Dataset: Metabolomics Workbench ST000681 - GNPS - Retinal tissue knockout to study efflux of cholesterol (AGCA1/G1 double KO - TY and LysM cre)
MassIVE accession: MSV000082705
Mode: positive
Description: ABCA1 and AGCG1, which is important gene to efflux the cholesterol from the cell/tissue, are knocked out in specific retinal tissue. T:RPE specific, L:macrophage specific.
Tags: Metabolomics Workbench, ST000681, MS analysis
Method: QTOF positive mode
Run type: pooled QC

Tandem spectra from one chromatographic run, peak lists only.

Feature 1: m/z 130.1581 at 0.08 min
112.0735 <68%> 88.1074 <100%> 57.0676 <40%>

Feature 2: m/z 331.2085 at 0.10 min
331.2093 <53%> 326.2663 <10%> 324.2401 <11%> 314.1513 <8%> 309.2289 <34%> 308.2486 <3%> 279.1757 <3%> 279.1584 <9%> 279.1044 <3%> 279.0952 <8%> 219.0508 <3%> 206.0978 <4%> 206.0887 <4%> 205.0869 <13%> 175.1304 <6%> 167.0421 <5%> 153.0921 <3%> 150.0266 <11%> 149.0235 <100%> 92.0584 <6%> 91.0545 <7%> 59.0617 <4%>

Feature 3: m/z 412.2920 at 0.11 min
412.2931 <25%> 395.2613 <28%> 384.3434 <10%> 384.3275 <19%> 384.2807 <7%> 383.3321 <100%> 367.2682 <49%> 354.2572 <6%> 352.2621 <4%> 352.2328 <10%> 337.2261 <22%> 331.2320 <4%> 331.2117 <9%> 309.2216 <8%> 301.1406 <22%> 233.1738 <7%> 203.1274 <6%> 175.1301 <20%> 157.1044 <4%> 117.0911 <4%> 87.0439 <4%> 59.0507 <11%>

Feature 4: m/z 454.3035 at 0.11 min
454.3018 <35%> 412.2943 <53%> 395.2630 <36%> 384.3282 <39%> 384.2929 <11%> 383.3324 <100%> 383.2758 <8%> 377.2343 <8%> 367.2667 <69%> 354.2862 <11%> 354.2418 <8%> 337.2231 <25%> 331.2124 <9%> 309.2158 <9%> 302.1508 <14%> 301.1489 <18%> 251.1951 <10%> 247.2492 <7%> 233.1711 <13%> 203.1246 <10%> 175.1290 <12%> 101.0584 <13%>

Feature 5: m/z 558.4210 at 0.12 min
541.4200 <10%> 541.3893 <18%> 454.3040 <41%> 454.2806 <25%> 412.3133 <16%> 412.2854 <34%> 395.2616 <26%> 384.3396 <21%> 384.3183 <19%> 383.3332 <100%> 367.2756 <36%> 354.2457 <15%> 337.2315 <7%> 337.2140 <7%> 331.2070 <12%> 301.1476 <15%> 251.1895 <8%> 233.1698 <14%> 203.1283 <9%> 175.1321 <16%> 117.0880 <8%> 59.0515 <11%>

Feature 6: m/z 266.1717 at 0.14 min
249.1701 <48%> 249.1386 <25%> 238.1539 <73%> 238.1145 <38%> 231.1566 <100%> 221.1516 <19%> 221.1371 <72%> 196.1402 <23%> 196.1129 <24%> 195.0478 <17%> 195.0110 <25%> 193.1385 <16%> 177.0439 <18%> 177.0091 <23%> 173.1133 <24%> 158.0100 <38%> 117.0888 <17%> 115.0751 <71%> 97.0649 <18%> 87.0441 <19%> 59.0503 <64%> 57.0364 <29%>

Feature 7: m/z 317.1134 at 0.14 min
292.9922 <8%> 292.9792 <6%> 274.9787 <24%> 266.2101 <7%> 266.1747 <100%> 249.1707 <53%> 238.1456 <14%> 238.1001 <7%> 231.1567 <62%> 224.1331 <5%> 221.1462 <41%> 199.0230 <8%> 195.0393 <5%> 182.0886 <7%> 175.1510 <8%> 173.1209 <6%> 169.0410 <9%> 158.0132 <7%> 150.0226 <7%> 141.0284 <6%> 128.9527 <13%> 59.0634 <10%>

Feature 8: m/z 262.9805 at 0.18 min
246.0956 <18%> 228.1200 <35%> 221.1127 <40%> 221.0891 <30%> 221.0754 <65%> 220.9583 <33%> 203.0980 <43%> 198.9777 <52%> 198.0169 <30%> 179.0643 <81%> 179.0443 <25%> 179.0283 <100%> 161.0592 <48%> 161.0378 <26%> 161.0058 <27%> 139.0306 <22%> 132.1285 <32%> 128.9504 <35%> 121.0217 <29%> 119.0147 <26%> 104.9883 <91%> 101.0051 <21%>

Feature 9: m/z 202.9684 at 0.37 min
161.0891 <5%> 145.0990 <7%> 144.0953 <4%> 120.9592 <100%> 104.9874 <3%>

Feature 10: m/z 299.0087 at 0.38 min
299.0074 <19%> 285.1070 <8%> 285.0891 <2%> 285.0695 <5%> 284.9730 <54%> 269.1379 <2%> 269.0784 <3%> 268.9984 <23%> 241.0787 <3%> 225.0332 <8%> 223.0883 <2%> 217.1109 <2%> 217.0801 <5%> 216.9910 <3%> 203.0678 <4%> 203.0010 <2%> 202.9670 <75%> 186.9953 <36%> 135.0806 <3%> 135.0021 <100%> 130.9377 <3%>

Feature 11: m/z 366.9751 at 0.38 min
366.9740 <16%> 365.1566 <100%> 299.1367 <3%> 299.0103 <3%> 285.1112 <2%> 284.9714 <64%> 268.9977 <11%> 202.9681 <38%> 186.9941 <9%> 120.9654 <9%> 104.9924 <3%>

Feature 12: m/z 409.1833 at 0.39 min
409.1830 <100%> 367.1586 <4%> 367.1171 <1%> 366.9759 <2%> 365.1562 <13%> 284.9714 <11%> 268.9980 <2%> 244.9506 <1%> 202.9683 <5%> 186.9943 <2%>

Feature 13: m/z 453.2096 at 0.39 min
453.2084 <100%> 437.2357 <17%> 437.1339 <1%> 409.1836 <21%> 365.1575 <1%> 284.9727 <1%>

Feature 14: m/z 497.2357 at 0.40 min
497.2352 <100%> 495.6535 <1%> 481.2603 <14%> 481.1181 <1%> 480.9225 <1%> 453.2095 <25%> 437.2302 <2%> 409.1829 <2%> 317.1152 <2%> 316.9196 <1%> 300.9484 <1%> 218.9425 <3%> 136.9390 <2%>

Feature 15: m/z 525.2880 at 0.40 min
525.2850 <16%> 497.2359 <100%> 481.2586 <7%> 453.2106 <12%> 360.9605 <2%>

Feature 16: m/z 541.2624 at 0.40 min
541.2606 <100%> 539.5383 <1%> 525.2851 <15%> 525.2048 <1%> 524.9631 <1%> 497.2349 <40%> 481.2586 <2%> 453.2077 <4%> 360.9598 <1%>

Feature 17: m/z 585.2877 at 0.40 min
585.2850 <84%> 541.2609 <100%> 525.2867 <6%> 497.2339 <21%>

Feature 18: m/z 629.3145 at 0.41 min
629.3139 <59%> 585.2874 <100%> 585.1773 <5%> 541.2609 <54%> 525.2833 <3%> 497.2353 <10%> 351.1012 <5%>

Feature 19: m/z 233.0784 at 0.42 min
233.0784 <23%> 195.0874 <100%> 195.0356 <2%> 181.0730 <7%> 150.9765 <9%> 138.0663 <25%>

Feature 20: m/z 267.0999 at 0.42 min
267.1014 <47%> 249.1858 <4%> 249.1054 <2%> 233.1149 <3%> 233.0795 <42%> 215.1248 <2%> 207.0983 <2%> 195.0872 <100%> 181.1189 <2%> 181.0704 <10%> 173.1118 <2%> 151.0761 <2%> 150.9766 <11%> 138.0672 <11%>

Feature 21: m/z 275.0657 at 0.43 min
275.0641 <100%> 267.1989 <5%> 267.1615 <22%> 267.1454 <11%> 267.1048 <92%> 267.0598 <10%> 258.0573 <8%> 257.1546 <6%> 249.1938 <4%> 240.1695 <5%> 233.0782 <52%> 195.0872 <93%> 193.0872 <11%> 181.0722 <12%> 167.0981 <6%> 165.0827 <6%> 160.0819 <12%> 150.9774 <8%> 145.0592 <5%> 138.0664 <5%> 132.0903 <5%> 59.0622 <5%>

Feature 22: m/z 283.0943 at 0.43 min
283.0941 <84%> 275.1718 <9%> 275.1187 <55%> 275.0665 <100%> 275.0127 <5%> 274.9275 <4%> 267.2012 <7%> 267.1609 <32%> 267.1011 <69%> 267.0688 <8%> 233.1442 <6%> 233.1085 <6%> 233.0784 <46%> 195.0876 <70%> 182.1251 <6%> 181.0861 <18%> 171.0204 <5%> 165.0745 <6%> 160.0859 <15%> 135.0796 <6%> 132.0871 <9%> 119.0504 <6%>

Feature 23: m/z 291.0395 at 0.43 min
291.0381 <44%> 283.1927 <6%> 283.1381 <100%> 283.0953 <73%> 283.0634 <8%> 283.0445 <6%> 275.1345 <15%> 275.1165 <19%> 275.0941 <7%> 275.0634 <61%> 274.9373 <6%> 267.1721 <10%> 267.1551 <12%> 267.1220 <17%> 267.1042 <18%> 267.0918 <11%> 267.0616 <6%> 265.1376 <8%> 233.0786 <19%> 209.0551 <7%> 195.0864 <35%> 181.0815 <10%>

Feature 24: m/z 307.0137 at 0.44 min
307.0158 <18%> 294.1713 <4%> 294.1127 <100%> 291.1924 <11%> 291.1361 <4%> 291.1129 <13%> 291.0421 <15%> 283.1454 <8%> 283.0980 <17%> 277.1259 <12%> 276.1031 <58%> 275.1219 <4%> 275.0669 <12%> 267.1599 <4%> 267.1003 <6%> 234.0914 <23%> 206.0976 <8%> 203.0921 <11%> 188.0720 <4%> 167.0856 <8%> 161.0980 <7%> 157.0493 <26%>

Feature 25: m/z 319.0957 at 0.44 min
319.0951 <100%> 307.1909 <3%> 307.1587 <3%> 307.1392 <3%> 307.1232 <1%> 307.0967 <5%> 307.0133 <6%> 294.1121 <19%> 291.1186 <1%> 283.1357 <2%> 283.0923 <3%> 277.1278 <2%> 276.1018 <11%> 275.0626 <2%> 267.0990 <2%> 234.0907 <2%> 233.0364 <5%> 206.0970 <2%> 157.0489 <3%> 138.9935 <3%> 138.9379 <1%> 121.0291 <1%>

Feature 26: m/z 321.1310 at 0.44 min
321.1303 <38%> 319.1812 <3%> 319.0957 <100%> 307.1906 <2%> 307.1535 <3%> 307.0089 <3%> 294.1125 <12%> 291.0367 <2%> 276.1018 <8%> 235.0368 <3%> 234.0915 <2%> 233.0355 <6%>

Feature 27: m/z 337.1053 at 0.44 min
337.1056 <68%> 321.2052 <7%> 321.1302 <67%> 319.2701 <3%> 319.1870 <3%> 319.1541 <3%> 319.0940 <100%> 319.0177 <2%> 307.1727 <4%> 307.1339 <4%> 307.0907 <3%> 307.0128 <2%> 294.1257 <4%> 294.1068 <9%> 291.0433 <3%> 283.1620 <3%> 280.0379 <2%> 279.0931 <3%> 276.1021 <5%> 239.1232 <3%> 239.0751 <3%> 59.0627 <26%>

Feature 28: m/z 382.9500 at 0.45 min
337.2550 <4%> 337.2304 <5%> 337.1980 <17%> 337.1589 <19%> 337.1045 <100%> 321.2238 <4%> 321.1943 <7%> 321.1730 <5%> 321.1292 <58%> 321.0853 <7%> 319.1824 <4%> 319.0968 <83%> 307.1346 <6%> 307.0077 <6%> 301.1395 <73%> 300.9515 <5%> 294.1136 <13%> 276.0945 <5%> 255.1249 <4%> 233.0335 <3%> 202.9682 <4%> 136.9411 <9%>

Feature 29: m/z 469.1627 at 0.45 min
469.1595 <100%> 416.3074 <3%> 383.3332 <25%> 383.2339 <5%> 383.2048 <6%> 383.1848 <4%> 383.1500 <13%> 337.2244 <2%> 337.1924 <7%> 337.1529 <10%> 337.1300 <3%> 337.1042 <26%> 321.1864 <2%> 321.1317 <16%> 321.1042 <3%> 321.0841 <3%> 319.0934 <29%> 301.1424 <46%> 300.9527 <5%> 294.1115 <6%> 284.9727 <2%> 276.1012 <2%>

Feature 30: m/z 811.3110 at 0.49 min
811.3096 <9%> 445.2341 <65%> 429.2151 <10%> 425.1366 <100%>

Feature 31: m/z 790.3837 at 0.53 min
790.3885 <16%> 622.3746 <48%> 437.1997 <5%> 415.2191 <5%> 404.2021 <98%> 387.1773 <100%> 330.3356 <6%> 330.2624 <8%> 330.1251 <6%> 316.2458 <16%> 316.1689 <4%> 313.2368 <4%> 313.1410 <9%> 295.2249 <21%> 279.1825 <3%> 277.2157 <18%> 267.1191 <11%> 219.1727 <62%> 205.0861 <4%> 149.0244 <6%> 121.0649 <6%> 105.0687 <4%>

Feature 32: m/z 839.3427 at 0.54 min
839.3433 <19%> 622.3766 <3%> 453.1673 <100%> 437.1945 <3%> 425.1359 <31%> 404.2066 <5%> 387.1801 <8%>

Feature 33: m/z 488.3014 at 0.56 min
488.3011 <30%> 483.2507 <4%> 473.2670 <100%> 453.1659 <2%> 74.0975 <17%>

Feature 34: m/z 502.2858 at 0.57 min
488.3015 <25%> 483.2511 <3%> 473.2657 <50%> 415.2100 <4%> 88.1127 <100%>

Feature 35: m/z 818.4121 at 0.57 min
818.4125 <29%> 650.4072 <18%> 502.3178 <31%> 473.2683 <3%> 432.2395 <71%> 415.2126 <100%> 404.2078 <21%> 387.1803 <26%> 281.1383 <6%> 267.1238 <2%> 219.1740 <10%> 135.0801 <3%> 119.0854 <10%>

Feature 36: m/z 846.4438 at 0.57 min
846.4456 <42%> 818.4171 <2%> 432.2388 <60%> 415.2122 <100%> 413.8962 <3%> 397.2016 <6%> 295.1182 <5%> 281.1388 <16%> 135.0802 <6%> 119.0853 <13%>

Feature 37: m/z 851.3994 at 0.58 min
851.4009 <70%> 437.1934 <100%> 435.8065 <2%> 415.2138 <16%> 281.1402 <3%>

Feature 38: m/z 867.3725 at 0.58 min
867.3768 <37%> 851.4051 <4%> 453.1684 <100%> 437.1966 <30%>

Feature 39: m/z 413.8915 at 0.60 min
397.2663 <5%> 397.1991 <33%> 397.1734 <3%> 286.1433 <100%> 263.1257 <4%> 209.1224 <2%> 201.0544 <59%> 173.0667 <2%> 171.1147 <2%> 171.0423 <8%> 151.1016 <2%> 145.0984 <2%> 143.0514 <4%> 119.0863 <6%>

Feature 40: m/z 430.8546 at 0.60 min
418.3293 <6%> 418.2182 <53%> 414.1999 <3%> 401.2124 <8%> 401.1825 <6%> 400.1905 <5%> 397.2034 <20%> 383.1427 <3%> 297.1340 <31%> 286.1413 <69%> 279.1192 <11%> 251.2015 <5%> 201.0547 <24%> 195.1249 <3%> 151.0766 <7%> 147.0657 <3%> 135.0774 <7%> 133.0959 <4%> 133.0641 <100%> 129.0569 <4%> 120.0873 <9%> 119.0862 <12%>

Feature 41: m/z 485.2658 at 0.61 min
485.2632 <100%> 468.3590 <3%> 468.3394 <2%> 450.3382 <4%> 443.1451 <4%> 431.2960 <4%> 431.2585 <11%> 431.2211 <16%> 431.1960 <4%> 418.2778 <4%> 418.2223 <37%> 414.3199 <3%> 414.1905 <3%> 401.2017 <6%> 397.2143 <4%> 397.1966 <7%> 297.1342 <34%> 286.1433 <44%> 279.1181 <7%> 201.0531 <13%> 133.0632 <32%> 71.0614 <78%>

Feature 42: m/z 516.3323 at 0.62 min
516.3313 <100%> 513.3035 <4%> 513.1807 <65%> 485.2632 <8%> 471.1695 <12%> 453.1577 <4%> 418.2233 <2%> 415.2094 <2%> 379.1029 <2%> 277.0758 <3%> 251.0583 <2%> 119.0842 <2%> 102.1280 <78%> 101.1072 <3%> 60.0827 <2%>

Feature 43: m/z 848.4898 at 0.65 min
434.2456 <41%> 433.2428 <58%> 432.2387 <41%> 417.2192 <68%> 416.2162 <100%> 415.2122 <70%> 283.1434 <2%> 282.1419 <5%> 281.1387 <7%> 135.0801 <3%> 120.0885 <6%> 119.0852 <13%>

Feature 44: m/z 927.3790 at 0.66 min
927.3872 <48%> 867.3665 <18%> 848.4526 <11%> 513.1800 <100%> 471.1684 <3%> 453.1613 <2%> 434.2454 <4%> 433.2426 <6%> 432.2383 <4%> 417.2170 <22%> 416.2162 <31%> 415.2108 <23%> 281.1396 <3%> 119.0849 <2%>

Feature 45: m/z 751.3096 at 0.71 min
751.3118 <13%> 437.1941 <100%> 337.1053 <11%>

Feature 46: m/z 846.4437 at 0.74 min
846.4445 <34%> 453.1689 <4%> 432.2375 <49%> 415.2108 <100%> 397.2012 <4%> 295.1172 <3%> 281.1375 <13%> 135.0791 <4%> 119.0844 <12%>

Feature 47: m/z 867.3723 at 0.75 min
867.3754 <19%> 453.1678 <100%> 437.1936 <23%>

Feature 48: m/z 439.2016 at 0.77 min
439.2007 <100%> 386.2120 <4%> 370.2932 <4%> 369.1832 <30%> 313.1217 <27%> 305.1281 <1%> 304.1243 <1%> 257.0588 <3%> 227.0477 <1%> 175.0161 <1%>

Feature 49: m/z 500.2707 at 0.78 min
483.3592 <15%> 465.3576 <7%> 447.3474 <4%> 439.2011 <100%> 369.1853 <8%> 313.1217 <6%> 223.1685 <3%> 86.0717 <3%>

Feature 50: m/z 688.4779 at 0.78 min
500.3826 <27%> 500.2845 <8%> 483.3585 <14%> 465.3587 <8%> 447.3484 <5%> 439.2028 <28%> 429.3383 <3%> 415.2132 <3%> 369.1798 <2%> 274.2735 <100%> 212.2356 <5%>

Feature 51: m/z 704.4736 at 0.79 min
704.4691 <5%> 688.4955 <27%> 500.3829 <11%> 500.2783 <4%> 483.3589 <4%> 465.3607 <3%> 439.2007 <11%> 438.2011 <3%> 437.1962 <3%> 415.2120 <7%> 290.2694 <100%> 274.2727 <85%> 212.2378 <4%>

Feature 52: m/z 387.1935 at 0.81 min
387.1937 <89%> 370.1865 <43%> 331.1288 <67%> 314.1234 <32%> 313.1195 <8%> 290.2687 <100%> 275.0670 <6%> 274.2719 <5%> 272.2595 <2%> 242.2468 <24%> 231.0768 <3%> 227.0473 <3%> 175.0149 <25%> 83.0489 <3%>

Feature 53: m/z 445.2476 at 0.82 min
445.2462 <100%> 387.1948 <76%> 370.1858 <36%> 331.1306 <56%> 314.1223 <30%> 313.1222 <9%> 290.2683 <19%> 275.0699 <6%> 258.0612 <3%> 242.2459 <3%> 231.0740 <4%> 227.0466 <2%> 175.0143 <20%> 59.0620 <32%>

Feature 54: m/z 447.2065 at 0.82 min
447.2051 <49%> 445.2445 <100%> 430.2312 <35%> 429.3300 <3%> 391.1471 <4%> 387.1945 <28%> 370.1850 <11%> 353.1871 <8%> 331.1285 <17%> 314.1221 <9%> 313.1193 <3%> 297.1227 <4%> 290.2720 <5%> 165.0306 <7%> 150.0981 <2%> 149.0928 <5%> 136.0822 <2%> 135.0798 <4%> 134.1031 <6%> 133.1010 <10%> 120.0881 <7%> 119.0839 <13%>

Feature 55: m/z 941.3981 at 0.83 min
941.3971 <40%> 644.4561 <45%> 527.3279 <3%> 527.1986 <4%> 447.2854 <2%> 447.2084 <6%> 445.2474 <3%> 437.1936 <78%> 430.2286 <3%> 230.2470 <100%>

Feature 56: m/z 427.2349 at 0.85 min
427.2358 <100%> 414.3221 <4%> 414.2267 <44%> 410.3147 <3%> 397.2009 <86%> 363.3317 <2%> 263.1277 <31%> 247.1346 <5%> 230.2471 <39%> 217.1239 <3%> 207.1010 <5%> 199.1127 <3%> 159.1178 <3%> 157.1008 <2%> 135.0801 <11%> 133.0641 <5%> 119.0854 <11%> 59.0625 <61%>

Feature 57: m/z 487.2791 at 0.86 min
487.2817 <100%> 469.3386 <2%> 429.3152 <12%> 429.2332 <42%> 429.1268 <1%> 427.3499 <3%> 427.3030 <2%> 427.2350 <39%> 427.1324 <2%> 416.3546 <1%> 414.2322 <7%> 411.3271 <2%> 397.2011 <12%> 369.1849 <10%> 313.1187 <9%> 263.1282 <4%> 257.0570 <1%> 230.2459 <3%> 133.0986 <3%> 119.0869 <3%> 88.1128 <3%> 59.0625 <25%>

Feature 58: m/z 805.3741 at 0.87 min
805.3751 <30%> 522.2379 <14%> 505.2229 <2%> 487.3444 <4%> 487.2838 <4%> 449.1495 <100%> 437.1943 <99%> 393.0860 <42%> 391.1821 <16%> 337.0239 <11%> 260.9919 <4%>

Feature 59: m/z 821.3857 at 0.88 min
821.3854 <27%> 805.3695 <14%> 449.1504 <9%> 437.1932 <100%> 407.1821 <54%> 393.0851 <3%> 391.1833 <5%>

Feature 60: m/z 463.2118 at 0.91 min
463.2122 <50%> 457.2567 <100%> 457.1704 <3%> 445.3310 <4%> 440.3394 <3%> 427.3241 <2%> 422.3352 <3%> 422.1811 <4%> 404.3274 <2%> 399.3289 <2%> 355.2103 <3%> 161.1313 <6%> 59.0626 <12%>

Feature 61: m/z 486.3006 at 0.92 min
486.3014 <100%> 469.3804 <5%> 469.3434 <2%> 469.2589 <6%> 468.3822 <1%> 463.3405 <19%> 463.2141 <45%> 457.2527 <23%> 451.3719 <6%> 445.3287 <3%> 433.3641 <7%> 427.3236 <2%> 422.1802 <2%> 415.3580 <6%> 405.3611 <2%> 279.2333 <1%> 173.1335 <2%> 119.0870 <2%> 102.1296 <2%> 88.1120 <28%> 71.0625 <2%> 59.0629 <2%>

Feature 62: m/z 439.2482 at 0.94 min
422.3074 <3%> 421.3344 <12%> 403.3197 <4%> 401.3611 <5%> 401.3382 <3%> 401.3142 <6%> 401.2791 <14%> 401.2115 <100%> 385.3112 <4%> 384.2748 <5%> 360.1780 <7%> 356.1747 <3%> 343.1542 <49%> 301.1396 <4%> 276.1544 <3%> 261.1135 <17%> 234.1208 <4%> 188.1140 <4%> 163.0752 <56%> 159.1181 <3%> 133.0634 <12%> 119.0853 <49%>

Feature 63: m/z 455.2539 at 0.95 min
455.2552 <100%> 439.3646 <1%> 439.3348 <2%> 439.3009 <1%> 439.2010 <31%> 438.3301 <1%> 437.3492 <1%> 421.3346 <2%> 403.3194 <1%> 401.3284 <1%> 401.2114 <6%> 343.1557 <3%> 261.1137 <1%> 163.0751 <1%> 59.0623 <33%>
